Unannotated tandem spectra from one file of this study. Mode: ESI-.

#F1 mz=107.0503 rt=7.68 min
(69.2971 2), (69.3003 8), (98.2065 1), (107.0503 100)

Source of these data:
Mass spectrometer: Q Exactive Orbitrap
